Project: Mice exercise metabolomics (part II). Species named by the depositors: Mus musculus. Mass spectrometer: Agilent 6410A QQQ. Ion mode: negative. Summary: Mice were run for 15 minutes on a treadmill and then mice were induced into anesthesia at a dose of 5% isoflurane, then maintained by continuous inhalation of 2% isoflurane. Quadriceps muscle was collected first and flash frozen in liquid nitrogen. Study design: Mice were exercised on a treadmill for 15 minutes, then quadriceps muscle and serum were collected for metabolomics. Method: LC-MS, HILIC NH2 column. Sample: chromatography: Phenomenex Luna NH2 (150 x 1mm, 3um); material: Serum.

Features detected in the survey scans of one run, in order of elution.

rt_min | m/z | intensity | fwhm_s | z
26.80 | 519.280 | 8.2e2 | 41 | -
26.82 | 197.812 | 1.7e3 | 13 | -
26.82 | 461.280 | 1.3e3 | 11 | -
26.82 | 196.910 | 1.3e3 | 11 | -
26.82 | 250.983 | 9.2e2 | 9 | -
26.82 | 253.025 | 8.0e2 | 10 | -
26.83 | 173.964 | 2.9e3 | 39 | -
26.83 | 503.281 | 2.0e3 | 41 | -
26.83 | 176.053 | 1.7e3 | 14 | -
26.85 | 174.960 | 2.6e3 | 9 | -
26.85 | 259.927 | 1.5e3 | 10 | -
26.85 | 171.143 | 1.5e3 | 9 | -
26.85 | 221.848 | 1.4e3 | 15 | -
26.85 | 332.921 | 1.4e3 | 11 | -
26.85 | 214.919 | 1.4e3 | 7 | -
26.85 | 276.936 | 1.1e3 | 11 | -
26.85 | 199.811 | 1.0e3 | 15 | -
26.85 | 463.277 | 8.4e2 | 12 | -
26.87 | 364.893 | 2.4e3 | 9 | -
26.87 | 310.908 | 2.0e3 | 68 | -
26.87 | 219.854 | 1.7e3 | 42 | -
26.87 | 325.027 | 1.6e3 | 22 | -
26.87 | 299.827 | 1.4e3 | 18 | -
26.87 | 174.064 | 1.2e3 | 8 | -
26.87 | 470.259 | 1.0e3 | 52 | -
26.87 | 447.278 | 9.2e2 | 16 | -
26.87 | 143.116 | 9.2e2 | 20 | -
26.87 | 315.257 | 9.1e2 | 8 | -
26.87 | 268.908 | 8.9e2 | 31 | -
26.87 | 233.052 | 8.8e2 | 8 | -
26.87 | 285.055 | 8.6e2 | 10 | -
26.87 | 274.058 | 8.2e2 | 13 | -
26.88 | 515.290 | 8.8e2 | 9 | -
26.88 | 517.278 | 8.6e2 | 14 | -
26.90 | 257.824 | 2.4e3 | 9 | -
26.90 | 155.953 | 1.7e3 | 33 | -
26.90 | 157.130 | 1.5e3 | 9 | -
26.90 | 289.918 | 1.0e3 | 21 | -
26.90 | 193.064 | 1.0e3 | 17 | -
26.90 | 143.112 | 8.5e2 | 22 | -
26.92 | 136.944 | 3.6e3 | 27 | 1
26.92 | 489.287 | 1.8e3 | 25 | -
26.92 | 261.065 | 1.7e3 | 20 | -
26.92 | 285.105 | 1.4e3 | 21 | -
26.92 | 449.294 | 1.3e3 | 40 | -
26.92 | 259.930 | 1.1e3 | 14 | -
26.92 | 192.075 | 9.9e2 | 16 | -
26.93 | 235.189 | 2.8e3 | 16 | -
26.93 | 444.978 | 1.1e3 | 23 | -
26.93 | 444.246 | 1.0e3 | 22 | -
26.93 | 380.980 | 1.0e3 | 21 | -
26.93 | 637.350 | 8.3e2 | 34 | -
26.95 | 487.289 | 3.1e3 | 15 | -
26.95 | 197.816 | 1.6e3 | 7 | -
26.95 | 501.273 | 1.2e3 | 50 | -
26.95 | 162.849 | 9.8e2 | 12 | -
26.95 | 345.098 | 8.3e2 | 19 | -
26.95 | 504.287 | 8.2e2 | 26 | -
26.95 | 637.360 | 8.1e2 | 22 | -
26.97 | 433.301 | 2.3e3 | 45 | -
26.97 | 287.919 | 2.3e3 | 19 | -
26.97 | 430.982 | 1.3e3 | 7 | -
26.97 | 171.148 | 1.2e3 | 16 | -
26.97 | 177.049 | 1.1e3 | 19 | -
26.97 | 661.377 | 9.0e2 | 35 | -
26.97 | 544.971 | 8.0e2 | 19 | 3
26.98 | 119.036 | 1.9e3 | 4 | -
26.98 | 461.286 | 1.5e3 | 9 | -
26.98 | 494.976 | 1.4e3 | 15 | -
26.98 | 211.942 | 9.3e2 | 9 | -
26.98 | 513.301 | 8.8e2 | 44 | -
26.98 | 480.980 | 8.4e2 | 7 | -
26.98 | 460.240 | 8.0e2 | 25 | -
27.00 | 487.294 | 2.9e3 | 7 | -
27.00 | 299.832 | 1.4e3 | 9 | -
27.00 | 544.977 | 1.2e3 | 6 | -
27.00 | 594.969 | 1.1e3 | 9 | -
27.00 | 663.356 | 8.4e2 | 47 | -
27.02 | 233.932 | 3.2e3 | 22 | -
27.02 | 364.899 | 2.7e3 | 12 | -
27.02 | 227.214 | 2.6e3 | 7 | -
27.02 | 644.964 | 1.4e3 | 7 | -
27.02 | 517.285 | 9.0e2 | 19 | -
27.03 | 119.033 | 2.2e3 | 43 | -
27.03 | 281.254 | 2.0e3 | 12 | -
27.03 | 463.283 | 9.0e2 | 10 | -
27.03 | 266.156 | 8.4e2 | 12 | -
27.05 | 227.206 | 2.9e3 | 13 | -
27.05 | 488.287 | 1.2e3 | 21 | -
27.05 | 221.846 | 1.1e3 | 13 | -
27.05 | 581.376 | 8.0e2 | 21 | -
27.07 | 256.243 | 1.4e3 | 39 | -
27.07 | 635.361 | 1.3e3 | 57 | -
27.07 | 250.988 | 1.1e3 | 26 | -
27.07 | 515.292 | 9.7e2 | 8 | -
27.08 | 235.185 | 2.6e3 | 9 | -
27.08 | 257.824 | 2.1e3 | 22 | -
27.08 | 255.828 | 1.9e3 | 40 | -
27.08 | 330.981 | 1.1e3 | 66 | -
27.08 | 177.045 | 9.9e2 | 17 | -
